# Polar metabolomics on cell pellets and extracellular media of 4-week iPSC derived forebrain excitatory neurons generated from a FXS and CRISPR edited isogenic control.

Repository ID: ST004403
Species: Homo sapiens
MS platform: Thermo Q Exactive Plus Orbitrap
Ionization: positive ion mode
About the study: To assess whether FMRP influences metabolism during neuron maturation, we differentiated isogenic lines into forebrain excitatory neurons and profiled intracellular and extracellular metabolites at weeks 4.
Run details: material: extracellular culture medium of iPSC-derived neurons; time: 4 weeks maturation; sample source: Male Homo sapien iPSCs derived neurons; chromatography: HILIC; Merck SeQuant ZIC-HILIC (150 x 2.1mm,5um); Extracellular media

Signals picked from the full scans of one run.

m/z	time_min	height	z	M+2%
710.273	5.81	2.8e5	-	-
148.087	5.81	2.7e5	-	-
202.108	5.81	2.5e5	-	-
110.060	5.81	2.4e5	-	-
103.087	5.81	2.2e5	-	-
720.294	5.81	1.9e5	-	-
154.072	5.81	1.5e5	-	-
781.249	5.81	1.5e5	-	-
95.086	5.81	9.4e4	-	-
188.063	5.84	6.4e5	-	-
117.103	5.84	3.1e5	-	-
164.093	5.84	2.7e5	-	-
298.154	5.84	2.5e5	-	-
244.129	5.84	2.5e5	-	-
167.082	5.84	1.3e5	-	-
143.118	5.84	1.2e5	-	-
302.114	5.86	7.9e5	1	-
87.092	5.86	6.7e5	-	-
144.066	5.86	4.2e5	-	-
521.169	5.86	4.1e5	-	-
183.092	5.86	4.0e5	-	-
91.055	5.86	3.0e5	-	-
254.100	5.86	2.8e5	-	-
190.108	5.86	2.6e5	-	-
409.187	5.86	2.4e5	-	-
418.112	5.86	2.3e5	-	-
354.079	5.86	1.9e5	-	-
214.099	5.86	1.7e5	-	-
159.077	5.86	1.4e5	-	-
126.092	5.86	1.3e5	-	-
76.076	5.86	1.3e5	-	-
124.112	5.86	1.2e5	-	-
162.113	5.86	1.0e5	-	-
196.108	5.86	9.9e4	-	-
227.079	5.88	4.6e5	-	-
426.205	5.88	3.7e5	-	-
178.123	5.88	3.6e5	-	-
166.098	5.88	3.5e5	-	-
188.128	5.88	2.6e5	-	-
142.123	5.88	2.0e5	-	-
163.108	5.88	1.8e5	-	-
176.093	5.88	1.7e5	-	-
186.124	5.88	1.4e5	-	-
170.129	5.88	1.3e5	-	-
169.134	5.88	1.1e5	-	-
220.133	5.88	1.1e5	-	-
132.066	5.88	1.1e5	-	-
111.067	5.88	8.1e4	-	-
188.092	5.91	2.3e5	-	-
102.067	5.91	2.3e5	-	-
116.144	5.91	1.4e5	-	-
154.990	5.91	1.4e5	-	-
93.045	5.91	1.3e5	-	-
125.091	5.91	1.2e5	-	-
187.098	5.91	1.2e5	-	-
133.102	5.91	6.4e4	-	-
249.061	5.93	6.0e5	1	-
472.176	5.93	3.7e5	-	-
99.092	5.93	3.6e5	-	-
121.040	5.93	3.1e5	-	-
179.093	5.93	2.7e5	-	-
482.195	5.93	2.6e5	-	-
243.053	5.93	1.5e5	-	-
299.044	5.93	1.5e5	-	-
180.077	5.93	1.2e5	-	-
258.108	5.93	1.2e5	-	-
536.164	5.93	1.2e5	-	-
156.150	5.93	9.2e4	-	-
163.133	5.93	8.3e4	-	-
145.097	5.96	6.9e5	-	-
169.076	5.96	4.7e5	-	-
158.154	5.96	3.5e5	-	-
100.051	5.96	3.4e5	-	-
175.098	5.96	3.2e5	-	-
129.066	5.96	2.8e5	-	-
371.088	5.96	2.4e5	-	-
116.107	5.96	2.2e5	-	-
181.108	5.96	1.9e5	-	-
163.075	5.96	1.5e5	-	-
134.118	5.96	1.5e5	-	-
140.107	5.96	1.4e5	-	-
144.077	5.96	1.3e5	-	-
185.071	5.96	1.3e5	-	-
494.157	5.96	1.2e5	-	-
153.114	5.96	9.0e4	-	-
147.076	5.96	8.3e4	-	-
265.035	5.96	8.2e4	-	-
194.092	5.96	7.2e4	-	-
684.203	5.96	5.9e4	-	-
276.196	5.98	7.5e5	-	-
102.128	5.98	4.1e5	-	-
184.072	5.98	1.9e5	-	-
155.082	5.98	1.9e5	-	-
504.174	5.98	1.8e5	-	-
212.165	5.98	8.1e4	-	-
124.040	5.98	7.3e4	-	-
126.066	6.00	7.1e5	-	-
244.093	6.00	6.6e5	1	-
144.982	6.00	4.9e5	-	-
128.090	6.00	2.2e5	-	-
